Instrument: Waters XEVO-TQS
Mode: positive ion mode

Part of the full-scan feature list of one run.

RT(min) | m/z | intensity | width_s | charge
9.47 | 831.218 | 2.0e7 | 6 | -
9.51 | 836.274 | 2.6e7 | 13 | -
9.51 | 836.466 | 2.0e7 | 8 | -
9.51 | 836.530 | 1.7e7 | 6 | -
9.51 | 836.594 | 1.6e7 | 7 | -
9.52 | 836.402 | 2.2e7 | 7 | -
9.56 | 542.606 | 1.8e7 | 34 | -
9.63 | 570.899 | 2.3e7 | 26 | -
9.63 | 569.875 | 1.9e7 | 19 | -
9.63 | 571.091 | 1.8e7 | 18 | -
9.65 | 570.835 | 2.4e7 | 34 | -
9.65 | 570.963 | 2.1e7 | 21 | -
9.65 | 571.027 | 2.1e7 | 19 | -
9.65 | 571.219 | 1.9e7 | 19 | -
9.65 | 571.539 | 1.9e7 | 23 | -
9.65 | 571.283 | 1.9e7 | 20 | -
9.67 | 571.347 | 2.0e7 | 25 | -
9.67 | 571.475 | 1.8e7 | 23 | -
9.67 | 571.667 | 1.7e7 | 15 | -
9.68 | 571.411 | 2.2e7 | 29 | -
9.74 | 571.155 | 2.0e7 | 21 | -
9.81 | 798.831 | 1.3e7 | 10 | -
9.82 | 761.963 | 1.5e7 | 8 | -
9.82 | 798.767 | 1.5e7 | 7 | -
9.84 | 798.703 | 1.3e7 | 10 | -
9.88 | 761.771 | 1.3e7 | 12 | -
9.93 | 835.442 | 1.5e7 | 13 | -
9.98 | 761.515 | 1.4e7 | 7 | -
10.00 | 683.298 | 1.7e7 | 11 | -
10.02 | 687.395 | 1.7e7 | 25 | -
10.05 | 687.331 | 1.8e7 | 61 | -
10.07 | 687.459 | 1.5e7 | 24 | -
10.11 | 487.877 | 1.4e7 | 7 | -
10.12 | 613.273 | 1.7e7 | 11 | -
10.16 | 613.209 | 1.7e7 | 6 | -
10.18 | 848.115 | 1.9e7 | 20 | -
10.18 | 796.527 | 1.8e7 | 13 | -
10.18 | 796.463 | 1.8e7 | 15 | -
10.18 | 516.618 | 1.7e7 | 12 | -
10.18 | 796.079 | 1.7e7 | 11 | -
